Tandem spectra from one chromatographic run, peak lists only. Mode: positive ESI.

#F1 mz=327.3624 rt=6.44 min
325.1743 45
287.1422 44
286.2999 51
286.1417 49
285.2804 100
268.2611 41
264.7367 49
240.1355 43
195.0562 63
161.0965 41

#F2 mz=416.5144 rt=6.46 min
414.2669 37
378.2065 36
357.2267 33
298.2921 50
297.2760 100
245.1474 48
228.1225 36
193.1518 33
192.9666 36
88.9280 40

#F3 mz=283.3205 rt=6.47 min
263.1948 100
244.1702 78
243.1297 64
240.0246 62
239.8921 64
237.1448 75
230.0771 87
215.1986 60
194.0959 73
167.1403 53

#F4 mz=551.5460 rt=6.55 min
529.9788 88
519.9764 91
473.3412 100
472.3529 81
465.2347 90
354.0067 79
321.2391 79
287.1532 81
239.0911 83
92.0567 78

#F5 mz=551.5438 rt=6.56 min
549.3193 65
478.1474 59
465.2357 100
393.2976 59
356.1058 55
303.1492 61
271.1438 60
218.9622 62
199.0976 85
195.0335 52

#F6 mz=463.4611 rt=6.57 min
397.9241 100
394.9132 78
385.1677 76
380.1699 85
378.8790 75
341.1969 87
325.9095 82
317.1753 78
266.1073 85
198.9657 96

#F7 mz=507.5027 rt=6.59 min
494.2985 83
468.3571 76
442.1898 77
422.7305 72
421.2290 100
321.8316 72
177.1194 71
171.0631 69
160.0299 71
149.9758 85

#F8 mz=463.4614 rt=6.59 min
460.4715 57
423.0047 53
388.1460 66
379.2285 55
378.2140 56
377.1860 100
358.2764 53
270.9467 54
171.0576 60
150.1660 61

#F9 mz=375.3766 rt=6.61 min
368.1931 87
336.2320 85
322.0494 100
312.9800 94
306.2508 89
293.9014 83
283.0601 74
282.3107 80
195.1256 85
177.9386 82

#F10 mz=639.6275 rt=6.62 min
637.1171 93
636.7405 90
624.1356 83
553.2930 100
490.2899 91
354.7562 80
203.1163 84
199.0937 88
166.0897 80
109.0997 81

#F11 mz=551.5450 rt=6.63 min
548.9684 100
528.1621 75
512.3369 92
479.2585 93
468.9171 79
468.3097 74
450.9821 74
449.0320 85
291.2195 75
123.0384 85

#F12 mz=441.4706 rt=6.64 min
439.3518 100
439.2365 42
411.8819 43
402.2352 49
316.2021 44
315.1759 84
291.2262 49
249.2329 46
133.0840 51
79.0678 41

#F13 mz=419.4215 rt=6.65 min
417.3704 100
400.9639 51
358.7518 60
355.1804 58
341.2093 67
311.2826 55
262.0568 68
247.0330 51
210.7733 54
169.0210 63

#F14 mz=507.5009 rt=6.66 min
475.7549 81
475.2516 81
453.3228 87
399.1889 100
352.3585 98
325.7708 71
309.3268 87
232.1312 98
232.0676 79
144.0725 78

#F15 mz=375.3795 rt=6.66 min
373.7430 86
373.3721 88
373.3392 92
373.2508 94
288.9325 100
285.1702 86
227.9394 100
213.1807 98
123.0850 73
111.0413 100

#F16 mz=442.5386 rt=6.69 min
409.7852 96
409.2577 90
407.1431 100
351.6825 96
331.0640 100
316.2166 90
315.1731 86
309.2795 100
177.1169 100
169.0830 100

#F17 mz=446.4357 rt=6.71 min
444.3358 94
443.3784 69
434.2793 100
428.2957 77
375.7217 69
353.0077 68
310.3065 69
281.9026 97
262.9781 80
256.2678 69

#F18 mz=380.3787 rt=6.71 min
378.2368 84
377.7273 100
359.2220 75
353.2170 63
349.0820 59
249.0410 59
221.1349 75
199.1203 69
184.8821 62
155.0945 68

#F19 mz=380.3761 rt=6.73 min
369.7404 75
323.2212 79
315.0175 92
297.2397 79
295.1883 100
279.1930 74
236.0516 77
233.9225 81
155.0994 100
135.0003 94

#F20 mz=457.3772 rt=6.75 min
455.7650 72
455.2978 84
438.1317 74
411.8371 81
390.3990 96
388.1809 74
342.7169 82
251.8372 67
142.9431 100
121.0664 95

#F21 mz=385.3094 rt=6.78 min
367.2350 80
353.1610 100
343.7196 98
342.2155 96
337.2357 98
315.0036 96
300.2664 84
205.0006 76
165.8614 89
134.9588 78

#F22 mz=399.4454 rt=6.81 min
392.6748 98
392.2412 67
361.1971 96
355.2019 78
341.9034 71
338.0364 65
281.1281 100
239.8393 80
165.8665 77
133.0608 86

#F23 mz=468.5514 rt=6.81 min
466.5283 100
452.3511 56
451.3601 96
405.2735 38
385.1766 98
385.1714 59
177.1113 35
169.1914 36
148.9564 46
135.0027 38

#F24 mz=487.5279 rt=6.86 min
485.7833 100
483.2999 68
467.9818 66
448.0873 88
331.9615 65
298.2112 74
297.2293 69
283.2672 71
222.9761 88
124.0733 69

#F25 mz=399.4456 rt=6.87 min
354.0708 68
334.1993 67
326.7155 68
318.9433 100
283.2578 80
281.2415 65
240.1941 71
213.0672 64
173.1407 64
173.0753 74

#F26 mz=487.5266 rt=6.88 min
485.2768 84
484.0580 84
479.2545 91
453.7841 95
453.2996 91
424.1679 81
359.2151 96
288.8882 81
177.1089 79
166.0923 100

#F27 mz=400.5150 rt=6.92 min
379.7123 42
371.1610 36
357.0302 36
312.2982 37
311.2911 100
270.9592 36
265.9613 42
183.9146 37
179.1027 46
133.0928 42

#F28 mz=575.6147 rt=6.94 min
572.1533 89
562.3199 82
560.0904 99
559.5913 85
535.6498 94
463.2368 74
309.9836 69
228.1486 82
134.9969 85
124.0865 100

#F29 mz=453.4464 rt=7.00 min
436.3182 100
408.2919 84
391.2965 81
365.2058 91
362.2307 81
270.8976 82
254.1385 77
226.9368 74
204.9353 98
133.0793 79

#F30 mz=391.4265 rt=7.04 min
389.4009 84
389.2203 67
311.1868 98
298.9677 94
271.8641 65
260.0627 100
248.8526 98
209.0400 69
164.9298 96
141.9589 76

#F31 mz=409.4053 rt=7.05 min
407.2705 100
407.1922 79
378.3365 88
371.2225 82
346.9511 100
344.8861 70
338.9917 70
311.2780 68
245.1655 88
134.9980 84

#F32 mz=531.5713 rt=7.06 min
529.3320 86
528.9624 100
504.5611 78
497.5728 72
451.3242 91
449.0655 75
427.2136 72
271.1234 72
246.1419 85
176.9181 72

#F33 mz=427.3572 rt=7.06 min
427.3594 83
420.2833 100
387.7460 100
365.7570 83
360.0448 88
316.1489 90
309.2875 92
232.1216 94
207.2116 94
151.0875 94

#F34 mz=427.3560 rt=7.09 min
424.2581 82
406.9221 78
384.9618 88
336.0352 78
311.2904 96
309.2819 96
297.2815 88
195.9883 84
159.1151 82
136.9962 100

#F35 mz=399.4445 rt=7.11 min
397.2076 78
365.7497 85
356.0390 75
311.2820 92
309.1058 71
293.9627 91
283.2677 100
269.1221 80
265.1188 69
228.0712 85

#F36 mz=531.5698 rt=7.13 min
462.3476 78
413.3732 68
404.8131 81
336.9107 67
282.7420 75
209.1237 81
183.2247 100
139.0885 67
137.9410 71
134.9971 67

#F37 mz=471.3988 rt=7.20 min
450.1039 81
426.8893 71
413.2523 71
408.3000 100
406.7254 88
384.9188 76
312.8851 68
272.3044 75
270.9763 68
100.9885 88

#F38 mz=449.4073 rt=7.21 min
447.0612 16
446.2538 19
376.8031 16
371.3038 27
370.3010 60
369.2981 100
369.1445 16
365.1299 17
334.0174 16
117.0889 23

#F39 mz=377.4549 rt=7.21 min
375.2464 74
311.1243 62
309.9882 54
275.9250 68
226.8469 55
220.8690 64
204.0078 71
196.1360 82
195.1265 100
133.0871 76

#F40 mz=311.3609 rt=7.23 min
302.9309 96
300.9739 100
258.8835 76
245.7614 85
222.9111 74
193.0410 83
182.8909 87
134.9959 96
117.0694 61

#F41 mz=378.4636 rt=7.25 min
362.3587 71
359.2368 70
340.3412 71
308.1719 77
290.3232 73
227.8695 82
221.0756 74
205.7818 83
172.1546 100
141.1634 73

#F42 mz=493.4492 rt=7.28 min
461.5167 18
414.3254 23
413.3829 15
413.3215 100
409.1714 13
361.0299 14
303.2590 13
301.3320 14
277.0952 13
133.0880 13

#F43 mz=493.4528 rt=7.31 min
490.7861 85
461.3243 40
460.2979 62
455.3604 35
414.3146 34
413.3922 38
413.3191 100
240.1346 34
232.1260 42
210.9716 30

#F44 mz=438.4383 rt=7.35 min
436.3132 87
435.8020 100
428.3049 92
423.0490 76
389.9232 70
325.1055 70
292.3304 70
233.0590 89
210.1144 83
187.8755 71

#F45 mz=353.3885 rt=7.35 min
351.2249 57
338.3445 66
314.2876 100
297.2773 44
295.2816 54
295.2054 45
285.2398 48
282.1531 59
266.0166 54
161.1038 54

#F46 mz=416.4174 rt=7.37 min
414.4351 100
414.2294 32
405.3048 38
395.0079 40
355.2425 32
350.2684 38
295.1920 42
285.2328 60
210.9284 40
184.9413 41

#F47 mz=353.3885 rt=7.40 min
351.2828 65
338.3277 100
326.2617 62
314.2973 62
313.2906 66
297.2773 62
269.2359 89
218.1827 74
101.0382 60
91.1216 60

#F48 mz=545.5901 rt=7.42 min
541.3124 86
535.5549 100
530.7858 82
530.3046 72
454.2207 70
431.9650 63
389.2485 75
374.4621 76
270.9716 70
255.1546 82

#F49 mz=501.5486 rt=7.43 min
499.3325 78
480.2132 87
467.7331 85
443.2198 100
411.9467 74
364.9397 78
271.0974 78
257.1226 96
227.9541 78
191.1052 93

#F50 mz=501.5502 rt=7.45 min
499.3811 100
467.7366 79
460.2967 82
376.9766 68
372.0132 63
299.1161 65
268.9523 65
242.8782 72
194.9810 70
186.9169 61

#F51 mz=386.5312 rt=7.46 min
384.7039 48
384.3091 52
368.3852 78
363.0376 59
345.7814 65
338.3412 100
327.2118 41
321.3141 52
305.1235 56
214.7608 52

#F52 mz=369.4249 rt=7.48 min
351.6898 100
345.3230 83
324.2816 96
303.9570 94
281.1853 74
280.9484 74
216.1570 83
209.1642 91
189.1381 79
173.0726 94

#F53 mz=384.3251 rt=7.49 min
368.3768 78
351.3804 75
338.3848 50
319.1924 66
313.1353 67
301.0088 59
273.0768 100
272.0702 57
155.9435 51
107.9555 67

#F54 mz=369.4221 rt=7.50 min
363.7513 100
333.3452 90
331.2850 52
322.1248 58
289.0913 77
282.8630 65
267.7825 85
151.0868 29
151.0477 71
134.9961 87

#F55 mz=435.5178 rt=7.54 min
416.3353 26
329.3059 27
285.2667 31
239.1460 100
221.1407 31
197.2267 28
178.1090 34
177.1099 29
133.0824 71
95.0881 29

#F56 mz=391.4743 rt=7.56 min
313.0992 50
197.1233 52
195.1202 100
177.1138 42
169.1861 52
155.1812 48
148.9344 45
133.1158 50
133.0974 41
128.9047 40

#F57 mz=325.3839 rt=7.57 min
306.6683 50
285.2825 56
277.1023 78
263.8919 72
254.7505 16
220.0000 100
197.0283 72
188.9735 74
106.9425 68

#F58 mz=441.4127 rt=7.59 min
439.4695 100
439.2109 90
424.8764 78
354.9055 76
354.2348 90
341.0281 75
324.8079 76
306.8914 75
200.0676 92
180.0574 75

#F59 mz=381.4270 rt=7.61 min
366.4075 80
364.2739 100
363.2606 96
355.7604 100
347.3105 82
338.3324 87
294.0235 89
216.2647 73
213.9941 82
136.9190 87

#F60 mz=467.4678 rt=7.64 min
465.2459 84
464.3096 67
456.3085 67
438.3187 95
437.2779 72
436.3671 81
417.7005 72
407.9492 68
403.2727 100
219.9556 91

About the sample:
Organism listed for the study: Homo sapiens
MS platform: maXis
Study: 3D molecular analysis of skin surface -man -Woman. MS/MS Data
